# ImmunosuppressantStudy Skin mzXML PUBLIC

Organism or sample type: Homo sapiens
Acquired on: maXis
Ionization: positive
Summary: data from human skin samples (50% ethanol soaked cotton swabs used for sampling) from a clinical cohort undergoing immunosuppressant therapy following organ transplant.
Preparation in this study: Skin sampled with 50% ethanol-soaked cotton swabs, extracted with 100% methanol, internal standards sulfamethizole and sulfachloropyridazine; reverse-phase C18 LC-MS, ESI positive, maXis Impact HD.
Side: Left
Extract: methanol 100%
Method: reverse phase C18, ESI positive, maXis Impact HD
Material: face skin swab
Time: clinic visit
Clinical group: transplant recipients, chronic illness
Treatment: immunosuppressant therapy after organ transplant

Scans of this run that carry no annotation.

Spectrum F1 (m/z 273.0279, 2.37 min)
{"peak_list": [[92.0508, 16], [93.0536, 10], [108.0179, 6], [108.0445, 100], [109.0472, 9], [110.0605, 9], [116.0278, 8], [143.0847, 5], [156.0115, 17], [158.0087, 9]]}

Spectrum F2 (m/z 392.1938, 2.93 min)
{"peak_list": [[133.0625, 6], [137.0624, 8], [160.0649, 6], [167.0690, 6], [177.0884, 15], [181.0483, 5], [204.0741, 5], [242.1454, 7], [260.1502, 100], [261.1553, 12]]}

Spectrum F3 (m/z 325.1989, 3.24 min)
{"peak_list": [[100.0874, 10], [119.0839, 10], [129.0684, 10], [137.0574, 17], [143.0547, 10], [174.1065, 12], [181.0547, 18], [191.1398, 13], [205.1281, 12], [325.1996, 100]]}

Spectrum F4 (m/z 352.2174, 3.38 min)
{"peak_list": [[159.1190, 57], [187.1466, 57], [199.1119, 55], [235.0963, 100], [236.1037, 71], [285.1160, 55], [293.1729, 69], [333.2046, 88], [335.1852, 63], [352.2219, 82]]}

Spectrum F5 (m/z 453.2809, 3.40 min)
{"peak_list": [[121.1069, 8], [172.0785, 7], [175.0721, 10], [204.9228, 8], [393.2248, 10], [433.2503, 9], [435.2360, 8], [451.2328, 27], [451.2641, 53], [453.2823, 100]]}

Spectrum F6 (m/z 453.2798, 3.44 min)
{"peak_list": [[112.0479, 7], [141.0894, 8], [167.0668, 7], [263.0057, 8], [335.1848, 7], [435.2742, 7], [437.2529, 9], [451.2310, 29], [451.2635, 39], [453.2805, 100]]}

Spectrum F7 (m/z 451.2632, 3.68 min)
{"peak_list": [[137.0601, 17], [137.0827, 10], [145.0672, 10], [249.1487, 14], [315.1954, 11], [335.1455, 14], [363.1990, 13], [397.1729, 10], [449.2505, 38], [451.2657, 100]]}

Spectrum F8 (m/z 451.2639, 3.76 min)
{"peak_list": [[151.0756, 14], [165.0898, 18], [189.1078, 14], [227.1250, 12], [267.1209, 12], [335.1839, 13], [377.2016, 13], [449.2107, 14], [449.2489, 20], [451.2658, 100]]}

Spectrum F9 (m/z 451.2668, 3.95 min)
{"peak_list": [[193.0823, 15], [207.0988, 11], [223.0739, 9], [251.1291, 14], [335.1832, 32], [336.1841, 17], [433.2563, 10], [449.2151, 22], [449.2494, 29], [451.2660, 100]]}

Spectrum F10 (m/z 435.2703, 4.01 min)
{"peak_list": [[139.1117, 12], [157.0857, 12], [157.1057, 15], [291.1872, 13], [335.1853, 12], [377.2355, 12], [417.2628, 15], [419.2732, 21], [433.2269, 23], [435.2698, 100]]}

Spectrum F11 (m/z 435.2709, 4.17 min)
{"peak_list": [[136.1261, 7], [239.0813, 7], [291.1918, 9], [347.2206, 10], [377.2248, 15], [417.2574, 12], [418.2634, 7], [433.2148, 14], [433.2551, 16], [435.2690, 100]]}

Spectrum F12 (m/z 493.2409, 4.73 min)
{"peak_list": [[125.0988, 13], [153.0906, 7], [166.0919, 8], [193.0732, 10], [193.0996, 10], [250.1212, 11], [267.1209, 11], [271.0696, 8], [491.2937, 14], [493.2402, 100]]}

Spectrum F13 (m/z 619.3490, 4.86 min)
{"peak_list": [[331.9492, 34], [351.9590, 25], [393.9722, 18], [413.9752, 18], [415.9717, 29], [455.9893, 28], [477.9878, 25], [540.0074, 100], [558.0179, 39], [617.3611, 22]]}

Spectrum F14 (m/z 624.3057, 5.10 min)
{"peak_list": [[455.9881, 4], [477.9901, 5], [540.0059, 14], [558.0176, 5], [621.9480, 5], [622.0281, 100]]}

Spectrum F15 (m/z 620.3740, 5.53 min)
{"peak_list": [[290.9268, 30], [393.9708, 29], [413.9741, 33], [415.9718, 23], [455.9828, 45], [475.9932, 50], [477.9916, 50], [540.0063, 100], [541.0031, 25], [558.0161, 45]]}

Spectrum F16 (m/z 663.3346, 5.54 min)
{"peak_list": [[184.0723, 17], [211.0882, 11], [227.1271, 23], [249.1086, 26], [277.1768, 9], [416.2423, 9], [437.1746, 9], [475.2284, 17], [661.3835, 12], [663.3348, 100]]}

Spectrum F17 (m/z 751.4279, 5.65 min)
{"peak_list": [[164.1292, 12], [229.1597, 19], [245.1379, 15], [275.1603, 13], [349.1719, 12], [504.2829, 12], [749.4078, 18], [749.4285, 21], [749.5017, 18], [751.4185, 100]]}

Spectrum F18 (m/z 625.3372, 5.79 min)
{"peak_list": [[325.2343, 23], [351.9590, 5], [372.9597, 5], [456.9905, 7], [477.9910, 17], [540.0031, 16], [559.0152, 6], [622.0289, 100], [623.0334, 39], [623.3591, 7]]}

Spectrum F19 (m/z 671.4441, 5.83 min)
{"peak_list": [[95.0890, 11], [151.1151, 7], [153.0489, 7], [161.0768, 8], [231.1284, 7], [237.1422, 7], [282.1713, 8], [439.3204, 10], [511.3313, 9], [671.4465, 100]]}

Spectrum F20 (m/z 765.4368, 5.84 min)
{"peak_list": [[160.1304, 10], [195.1038, 14], [227.1265, 25], [323.1812, 10], [351.2137, 15], [377.2263, 11], [577.3297, 10], [762.4216, 11], [763.4255, 28], [765.4410, 100]]}

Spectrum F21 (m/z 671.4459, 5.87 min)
{"peak_list": [[95.0502, 9], [135.1197, 9], [147.1177, 25], [149.0950, 13], [181.0860, 8], [227.1252, 14], [277.1472, 10], [407.2416, 9], [669.4349, 16], [671.4474, 100]]}

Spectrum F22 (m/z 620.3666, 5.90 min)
{"peak_list": [[161.1350, 16], [289.9406, 17], [331.9536, 25], [393.9693, 39], [475.9984, 31], [477.9909, 24], [478.9957, 16], [540.0066, 100], [541.0017, 20], [558.0128, 45]]}

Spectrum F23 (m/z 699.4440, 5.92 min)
{"peak_list": [[123.0809, 3], [151.1098, 4], [209.1179, 4], [249.1824, 3], [393.2567, 4], [395.2518, 4], [493.3367, 3], [605.4238, 6], [697.4294, 9], [699.4437, 100]]}

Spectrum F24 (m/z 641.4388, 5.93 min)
{"peak_list": [[135.0415, 9], [153.1276, 6], [201.1610, 6], [281.1898, 11], [283.2107, 7], [333.1461, 100], [334.1507, 17], [443.2812, 9], [623.4324, 9], [639.3582, 8]]}

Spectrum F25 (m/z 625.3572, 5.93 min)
{"peak_list": [[333.1433, 6], [351.9626, 6], [477.9884, 6], [540.0042, 15], [541.0020, 6], [557.9634, 6], [605.3876, 6], [622.0292, 100], [623.0300, 39], [623.3596, 7]]}

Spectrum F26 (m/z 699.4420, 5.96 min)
{"peak_list": [[109.0642, 4], [133.0995, 5], [159.1158, 5], [189.1109, 5], [195.1001, 4], [281.1588, 4], [327.1223, 4], [697.3587, 5], [697.4279, 10], [699.4445, 100]]}

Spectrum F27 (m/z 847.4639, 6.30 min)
{"peak_list": [[121.0654, 5], [189.1119, 6], [245.1353, 7], [365.1968, 6], [449.2013, 6], [484.3694, 11], [591.2249, 13], [659.3527, 8], [845.4615, 8], [847.4672, 100]]}

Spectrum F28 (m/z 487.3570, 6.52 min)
{"peak_list": [[81.0752, 6], [105.0668, 5], [123.0786, 6], [135.0757, 6], [153.0980, 6], [181.1315, 6], [183.1014, 6], [195.1001, 5], [279.0424, 6], [487.3591, 100]]}

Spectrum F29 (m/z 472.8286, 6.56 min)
{"peak_list": [[107.1180, 61], [119.0775, 56], [133.0834, 100], [191.1812, 52], [221.1390, 55], [227.2425, 58], [304.2162, 66], [310.1602, 58], [375.2011, 68], [383.2130, 53]]}

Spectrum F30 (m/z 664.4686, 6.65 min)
{"peak_list": [[107.0859, 11], [109.1120, 7], [123.0874, 7], [125.0937, 8], [184.0732, 11], [194.0887, 7], [227.1215, 9], [521.3334, 8], [662.4341, 6], [664.4679, 100]]}

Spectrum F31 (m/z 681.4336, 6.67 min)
{"peak_list": [[99.0503, 5], [145.1010, 4], [184.0699, 7], [213.1630, 5], [246.0299, 5], [337.2779, 4], [493.3362, 8], [565.3494, 4], [679.4238, 13], [681.4338, 100]]}

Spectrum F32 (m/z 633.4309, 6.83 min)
{"peak_list": [[161.1324, 13], [175.1460, 11], [223.1334, 12], [317.1730, 18], [318.1735, 9], [347.2618, 9], [455.3669, 12], [615.3611, 8], [631.3882, 11], [633.4324, 100]]}

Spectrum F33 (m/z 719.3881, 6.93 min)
{"peak_list": [[89.0607, 70], [115.0762, 85], [119.0507, 100], [133.0874, 74], [145.0689, 88], [147.0467, 96], [163.0782, 68], [177.1139, 98], [717.4149, 74], [717.4473, 68]]}

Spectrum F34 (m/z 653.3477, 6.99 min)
{"peak_list": [[119.0524, 100], [133.0859, 43], [177.1152, 46], [189.1123, 46], [207.1061, 41], [215.1330, 37], [251.1284, 46], [291.1926, 42], [383.2401, 37], [651.4241, 35]]}

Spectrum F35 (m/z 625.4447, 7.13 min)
{"peak_list": [[95.0875, 9], [189.1220, 12], [215.1386, 10], [229.1604, 17], [419.3307, 12], [437.3392, 12], [540.0051, 21], [622.0288, 100], [623.0302, 44], [623.4157, 11]]}

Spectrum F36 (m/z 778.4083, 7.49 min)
{"peak_list": [[89.0605, 64], [119.0524, 46], [133.0837, 70], [134.0892, 48], [147.0486, 100], [149.0455, 46], [179.1109, 51], [207.1039, 68], [283.1777, 62], [355.0677, 52]]}

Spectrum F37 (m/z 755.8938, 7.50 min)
{"peak_list": [[89.0610, 92], [119.0532, 60], [133.0861, 100], [147.0481, 66], [159.1035, 51], [163.0758, 44], [167.0568, 40], [177.1121, 42], [207.1027, 91], [251.1269, 55]]}

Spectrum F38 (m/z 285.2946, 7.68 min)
{"peak_list": [[78.0434, 67], [79.0565, 100], [99.0859, 80], [102.0890, 94], [107.0875, 80], [111.0784, 80], [125.0997, 80], [130.1223, 67], [136.1171, 69], [228.2345, 71]]}

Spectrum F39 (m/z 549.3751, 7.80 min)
{"peak_list": [[107.0852, 5], [109.1059, 5], [131.0901, 5], [147.1255, 5], [149.0973, 5], [157.1060, 4], [205.1199, 5], [547.3570, 8], [547.3952, 12], [549.3725, 100]]}

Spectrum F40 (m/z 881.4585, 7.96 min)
{"peak_list": [[89.0601, 52], [119.0522, 82], [133.0860, 100], [147.0460, 34], [207.1062, 61], [221.1345, 29], [223.0589, 29], [251.1276, 37], [283.1722, 35], [879.5702, 31]]}

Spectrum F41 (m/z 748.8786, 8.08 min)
{"peak_list": [[89.0609, 87], [119.0532, 81], [133.0862, 100], [147.0472, 57], [163.0785, 63], [167.0595, 38], [177.1114, 58], [207.1034, 73], [225.0449, 45], [251.1293, 50]]}

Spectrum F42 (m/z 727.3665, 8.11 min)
{"peak_list": [[89.0601, 57], [119.0534, 100], [133.0850, 97], [147.0474, 58], [163.0783, 56], [167.0555, 54], [207.1063, 44], [227.1301, 72], [685.4319, 88], [686.4403, 66]]}

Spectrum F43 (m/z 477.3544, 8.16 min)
{"peak_list": [[107.0892, 10], [119.0840, 8], [120.0880, 8], [149.1013, 9], [209.0808, 9], [365.3112, 9], [403.3169, 9], [417.3873, 9], [449.3282, 9], [477.3523, 100]]}

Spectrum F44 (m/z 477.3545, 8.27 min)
{"peak_list": [[93.0705, 5], [97.0291, 5], [136.0426, 5], [136.1308, 5], [137.0995, 5], [155.1028, 4], [177.0991, 5], [194.0860, 5], [307.1093, 7], [477.3540, 100]]}

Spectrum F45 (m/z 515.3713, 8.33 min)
{"peak_list": [[151.0761, 9], [163.1112, 10], [193.1220, 6], [233.1145, 72], [234.1179, 11], [235.1309, 8], [245.0846, 6], [261.1463, 100], [262.1494, 8], [313.2703, 9]]}

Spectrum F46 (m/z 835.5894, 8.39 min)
{"peak_list": [[173.0728, 10], [232.0226, 10], [261.1875, 10], [579.3447, 19], [580.3488, 12], [717.4749, 10], [831.5389, 16], [832.5663, 14], [833.5593, 31], [835.5862, 100]]}

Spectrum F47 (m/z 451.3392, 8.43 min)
{"peak_list": [[109.0650, 8], [121.1027, 8], [165.1310, 10], [175.1198, 9], [189.1272, 8], [199.0391, 8], [292.2250, 8], [405.3199, 13], [411.2336, 8], [451.3392, 100]]}

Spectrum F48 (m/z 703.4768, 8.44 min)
{"peak_list": [[164.1140, 13], [213.1154, 14], [227.1235, 19], [249.1115, 57], [419.2424, 17], [445.2587, 17], [447.2316, 18], [534.3811, 14], [701.4916, 39], [703.4775, 100]]}

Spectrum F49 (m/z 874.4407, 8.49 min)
{"peak_list": [[89.0609, 39], [115.0754, 37], [119.0527, 56], [133.0863, 100], [163.0769, 75], [177.1127, 53], [189.0932, 38], [207.1039, 59], [251.1295, 50], [299.0598, 41]]}

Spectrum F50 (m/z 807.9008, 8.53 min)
{"peak_list": [[89.0588, 67], [119.0522, 81], [133.0860, 100], [147.0470, 63], [163.0786, 55], [177.1111, 45], [189.0947, 28], [207.1049, 54], [299.0622, 30], [805.5745, 36]]}

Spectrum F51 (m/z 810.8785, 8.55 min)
{"peak_list": [[89.0607, 10], [119.0521, 11], [133.0853, 11], [163.0764, 9], [167.0533, 9], [177.1125, 9], [207.1044, 12], [239.0929, 10], [283.1758, 7], [810.8787, 100]]}

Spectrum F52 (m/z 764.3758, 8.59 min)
{"peak_list": [[89.0607, 57], [119.0529, 86], [133.0861, 85], [147.0471, 100], [163.0787, 61], [167.0553, 38], [177.1116, 59], [207.1045, 46], [251.1285, 40], [761.5185, 35]]}

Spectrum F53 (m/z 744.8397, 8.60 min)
{"peak_list": [[119.0530, 10], [133.0869, 14], [147.0480, 10], [149.0425, 6], [163.0784, 13], [167.0538, 5], [207.1033, 7], [224.1246, 7], [239.0951, 6], [744.8408, 100]]}

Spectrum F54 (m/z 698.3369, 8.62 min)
{"peak_list": [[89.0600, 64], [119.0520, 99], [133.0881, 51], [147.0470, 83], [163.0784, 86], [167.0555, 100], [207.1047, 81], [239.0948, 50], [299.0584, 39], [417.2258, 41]]}

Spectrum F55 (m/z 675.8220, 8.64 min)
{"peak_list": [[89.0589, 30], [119.0535, 31], [133.0872, 42], [147.0455, 27], [167.0549, 27], [207.1030, 32], [239.0958, 27], [317.1721, 22], [417.2257, 37], [673.4670, 100]]}

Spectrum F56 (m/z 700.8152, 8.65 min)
{"peak_list": [[93.0707, 12], [177.1151, 16], [227.1253, 13], [245.1389, 12], [345.2048, 15], [417.2256, 23], [419.2357, 12], [469.3562, 11], [698.4613, 11], [700.8173, 100]]}

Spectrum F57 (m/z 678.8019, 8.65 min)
{"peak_list": [[115.0750, 6], [119.0530, 10], [147.0478, 10], [207.1022, 7], [299.0616, 7], [420.2489, 6], [675.4741, 10], [676.4604, 7], [676.4780, 10], [678.8006, 100]]}

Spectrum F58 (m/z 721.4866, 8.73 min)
{"peak_list": [[189.1174, 5], [239.1252, 12], [465.2467, 11], [466.2488, 6], [505.3491, 10], [533.3797, 18], [534.3823, 6], [718.4952, 6], [719.4895, 17], [721.4869, 100]]}

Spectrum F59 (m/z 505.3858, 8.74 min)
{"peak_list": [[95.0523, 4], [145.1054, 4], [174.1332, 4], [215.1423, 4], [249.1468, 5], [392.2523, 4], [443.3631, 4], [457.2847, 4], [503.2837, 9], [505.3860, 100]]}

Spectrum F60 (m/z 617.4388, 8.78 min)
{"peak_list": [[261.1438, 4], [331.1548, 3], [333.1690, 10], [334.1676, 3], [335.1689, 3], [345.1963, 3], [361.1985, 6], [363.2123, 12], [615.4236, 6], [617.4387, 100]]}

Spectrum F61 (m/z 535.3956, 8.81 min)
{"peak_list": [[133.0903, 2], [281.2933, 2], [282.2794, 15], [282.3354, 2], [283.2845, 2], [489.3531, 4], [532.4151, 2], [533.3791, 2], [533.4219, 2], [535.3961, 100]]}

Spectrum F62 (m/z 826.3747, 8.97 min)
{"peak_list": [[119.0532, 11], [133.0886, 11], [147.0444, 9], [163.0770, 10], [167.0528, 8], [177.1098, 6], [207.1047, 8], [221.1379, 9], [299.0667, 7], [826.3729, 100]]}

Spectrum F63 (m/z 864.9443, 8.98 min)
{"peak_list": [[89.0607, 43], [119.0526, 53], [133.0856, 100], [147.0472, 42], [159.1007, 32], [163.0761, 46], [167.0552, 41], [177.1124, 34], [207.1052, 59], [239.0924, 30]]}

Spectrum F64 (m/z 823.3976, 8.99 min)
{"peak_list": [[89.0604, 55], [119.0521, 71], [133.0859, 100], [147.0476, 71], [163.0782, 50], [167.0562, 38], [177.1120, 47], [207.1038, 87], [239.0948, 35], [251.1294, 56]]}

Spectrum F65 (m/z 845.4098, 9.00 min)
{"peak_list": [[89.0597, 63], [119.0518, 61], [133.0877, 52], [147.0477, 58], [163.0774, 65], [167.0560, 38], [177.1095, 36], [207.1049, 100], [251.1311, 52], [843.5763, 91]]}

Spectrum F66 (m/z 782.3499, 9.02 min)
{"peak_list": [[89.0600, 8], [119.0526, 8], [133.0862, 6], [147.0462, 6], [167.0559, 7], [177.1131, 4], [189.0907, 6], [207.1057, 6], [501.2790, 4], [782.3489, 100]]}

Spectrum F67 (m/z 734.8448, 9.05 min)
{"peak_list": [[89.0609, 67], [119.0526, 100], [133.0873, 58], [147.0475, 72], [163.0786, 83], [167.0548, 51], [177.1123, 66], [207.1042, 77], [239.0936, 42], [732.5421, 38]]}

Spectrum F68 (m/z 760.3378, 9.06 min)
{"peak_list": [[119.0529, 9], [133.0865, 12], [147.0447, 11], [239.0962, 9], [299.0624, 9], [501.2792, 9], [643.4319, 9], [757.5216, 14], [758.5268, 14], [760.3372, 100]]}

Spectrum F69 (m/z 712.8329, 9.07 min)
{"peak_list": [[89.0613, 64], [119.0531, 93], [133.0860, 85], [147.0467, 95], [163.0787, 51], [167.0552, 76], [177.1129, 49], [207.1031, 100], [239.0957, 53], [643.4302, 42]]}

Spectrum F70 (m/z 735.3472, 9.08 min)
{"peak_list": [[89.0603, 94], [121.0322, 59], [133.0857, 63], [163.0786, 53], [167.0571, 78], [177.1108, 76], [239.0960, 64], [731.5482, 55], [732.5411, 58], [733.5281, 100]]}

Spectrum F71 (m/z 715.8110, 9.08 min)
{"peak_list": [[119.0518, 15], [133.0860, 9], [147.0487, 8], [163.0792, 7], [167.0549, 16], [207.1060, 8], [239.0923, 7], [361.2348, 7], [431.2751, 16], [715.8101, 100]]}

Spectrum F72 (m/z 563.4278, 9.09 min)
{"peak_list": [[96.0938, 2], [167.1126, 2], [279.1553, 3], [282.2780, 2], [305.1759, 2], [378.3704, 2], [515.3231, 3], [561.3354, 2], [561.4086, 3], [563.4276, 100]]}

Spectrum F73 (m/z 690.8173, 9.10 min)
{"peak_list": [[119.0528, 100], [145.0700, 44], [147.0477, 53], [167.0555, 43], [299.0614, 57], [379.2448, 43], [431.2792, 44], [433.2961, 44], [687.5120, 41], [688.5135, 44]]}

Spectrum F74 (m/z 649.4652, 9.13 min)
{"peak_list": [[211.0933, 28], [333.1657, 12], [335.1858, 20], [335.2278, 10], [363.2144, 40], [393.2237, 13], [505.3492, 23], [646.4751, 49], [647.4800, 53], [649.4662, 100]]}

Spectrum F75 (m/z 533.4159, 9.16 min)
{"peak_list": [[101.0740, 9], [125.0951, 11], [133.0972, 8], [233.1159, 13], [249.1458, 9], [263.1576, 9], [282.2845, 12], [475.3293, 9], [531.3575, 10], [533.4158, 100]]}

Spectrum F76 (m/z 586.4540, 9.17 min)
{"peak_list": [[111.0782, 13], [277.1391, 27], [301.1767, 97], [302.1773, 28], [303.1529, 14], [305.1231, 15], [305.1712, 100], [306.1763, 21], [329.2121, 14], [331.1853, 29]]}

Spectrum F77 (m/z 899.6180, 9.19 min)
{"peak_list": [[87.0452, 100], [117.0919, 18], [159.1349, 22], [200.1222, 18], [203.1272, 66], [279.1793, 22], [647.3892, 21], [897.6091, 29], [897.6647, 37], [899.6190, 91]]}

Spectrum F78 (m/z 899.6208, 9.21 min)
{"peak_list": [[87.0457, 92], [203.1280, 80], [204.1331, 26], [261.1485, 27], [341.1928, 33], [571.3639, 26], [827.5759, 28], [897.6166, 61], [897.6667, 38], [899.6277, 100]]}

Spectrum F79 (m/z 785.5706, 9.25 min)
{"peak_list": [[124.0859, 38], [249.1142, 40], [345.1993, 42], [499.2642, 70], [501.2827, 54], [502.2893, 55], [503.2958, 39], [531.3334, 37], [782.5918, 66], [783.5410, 100]]}

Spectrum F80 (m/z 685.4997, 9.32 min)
{"peak_list": [[221.1467, 9], [249.1079, 9], [283.1689, 9], [347.2193, 9], [401.2295, 100], [402.2311, 26], [431.2706, 8], [682.5543, 13], [683.4851, 16], [685.4989, 40]]}

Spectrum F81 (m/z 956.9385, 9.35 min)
{"peak_list": [[89.0607, 59], [119.0532, 63], [133.0859, 77], [147.0458, 61], [163.0783, 50], [177.1120, 38], [207.1055, 85], [952.9008, 86], [953.4056, 100], [953.9052, 45]]}

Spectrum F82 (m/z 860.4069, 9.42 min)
{"peak_list": [[89.0599, 50], [119.0524, 78], [133.0859, 88], [147.0478, 68], [163.0779, 80], [167.0553, 48], [177.1108, 48], [207.1039, 100], [239.0943, 41], [251.1290, 39]]}

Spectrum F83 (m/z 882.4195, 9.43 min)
{"peak_list": [[89.0606, 48], [119.0528, 100], [133.0848, 87], [147.0463, 63], [163.0786, 70], [189.0945, 55], [207.1051, 73], [225.0423, 33], [239.0945, 38], [299.0595, 33]]}

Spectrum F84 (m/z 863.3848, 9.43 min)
{"peak_list": [[89.0608, 13], [119.0527, 15], [133.0841, 18], [147.0468, 23], [163.0808, 10], [177.1150, 15], [207.1037, 17], [251.1315, 12], [861.5929, 10], [863.3839, 100]]}

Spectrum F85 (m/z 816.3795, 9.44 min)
{"peak_list": [[89.0600, 87], [119.0518, 75], [133.0856, 100], [147.0470, 84], [163.0779, 82], [167.0540, 41], [177.1105, 38], [207.1039, 85], [239.0942, 44], [251.1308, 45]]}

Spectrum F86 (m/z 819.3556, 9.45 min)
{"peak_list": [[89.0604, 7], [119.0513, 10], [133.0854, 13], [147.0481, 10], [163.0786, 7], [167.0556, 8], [207.1037, 6], [239.0938, 8], [817.5900, 7], [819.3569, 100]]}

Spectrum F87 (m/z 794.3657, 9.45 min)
{"peak_list": [[89.0598, 45], [119.0525, 85], [133.0860, 100], [145.0675, 39], [147.0473, 78], [163.0777, 66], [167.0557, 51], [207.1035, 82], [251.1290, 43], [792.5953, 87]]}

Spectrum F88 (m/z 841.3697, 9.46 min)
{"peak_list": [[119.0526, 25], [133.0859, 26], [147.0470, 33], [163.0833, 14], [207.1050, 15], [251.1293, 12], [838.6022, 12], [839.5659, 12], [839.6363, 12], [841.3726, 100]]}

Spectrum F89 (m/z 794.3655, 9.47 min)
{"peak_list": [[89.0594, 36], [119.0535, 49], [133.0861, 100], [163.0780, 45], [167.0533, 45], [177.1110, 33], [207.1035, 57], [239.0938, 34], [791.5972, 34], [792.5901, 55]]}

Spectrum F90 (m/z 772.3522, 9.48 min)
{"peak_list": [[119.0520, 79], [133.0858, 72], [147.0466, 70], [163.0771, 100], [167.0556, 44], [207.1035, 82], [225.0419, 48], [239.0916, 41], [251.1274, 41], [769.5527, 41]]}

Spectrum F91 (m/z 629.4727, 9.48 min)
{"peak_list": [[317.1702, 100], [318.1738, 14], [319.1763, 4], [345.1996, 12], [347.2161, 40], [348.2192, 9], [375.2460, 5], [629.4705, 36]]}

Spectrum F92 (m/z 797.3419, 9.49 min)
{"peak_list": [[119.0532, 15], [133.0843, 14], [151.1123, 11], [163.0784, 14], [177.1138, 15], [207.1027, 14], [513.3171, 25], [795.5692, 25], [795.6093, 16], [797.3414, 100]]}

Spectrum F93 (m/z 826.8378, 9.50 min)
{"peak_list": [[89.0592, 12], [119.0506, 15], [133.0845, 12], [239.0939, 13], [251.1350, 11], [485.2921, 14], [823.5471, 12], [823.5700, 14], [824.5719, 12], [826.8392, 100]]}

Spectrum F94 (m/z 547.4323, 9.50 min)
{"peak_list": [[263.1617, 100], [264.1642, 13], [547.4316, 18]]}

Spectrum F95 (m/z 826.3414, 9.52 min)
{"peak_list": [[89.0602, 10], [119.0520, 21], [133.0861, 17], [147.0469, 19], [163.0783, 16], [207.1033, 21], [225.0429, 15], [239.0988, 13], [251.1277, 11], [826.3400, 100]]}

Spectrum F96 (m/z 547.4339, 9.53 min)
{"peak_list": [[263.1618, 100], [264.1652, 16], [547.4343, 12]]}

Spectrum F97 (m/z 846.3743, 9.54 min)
{"peak_list": [[119.0525, 100], [133.0857, 74], [147.0484, 66], [163.0783, 75], [207.1054, 56], [239.0951, 71], [842.8374, 66], [843.3376, 78], [843.6452, 67], [844.6202, 68]]}

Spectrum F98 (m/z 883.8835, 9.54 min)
{"peak_list": [[119.0528, 100], [133.0858, 81], [147.0471, 67], [163.0790, 75], [177.1101, 44], [189.0945, 32], [207.1061, 72], [233.1226, 31], [239.0999, 31], [881.6280, 42]]}

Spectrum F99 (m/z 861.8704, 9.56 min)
{"peak_list": [[115.0748, 44], [119.0514, 76], [133.0854, 73], [147.0484, 60], [163.0788, 45], [177.1120, 41], [207.1059, 98], [251.1329, 48], [858.6365, 100], [859.6358, 70]]}

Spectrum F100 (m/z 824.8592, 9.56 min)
{"peak_list": [[89.0620, 48], [119.0522, 85], [133.0866, 84], [147.0463, 100], [163.0802, 90], [167.0544, 56], [225.0454, 40], [239.0895, 41], [251.1276, 61], [821.6017, 39]]}
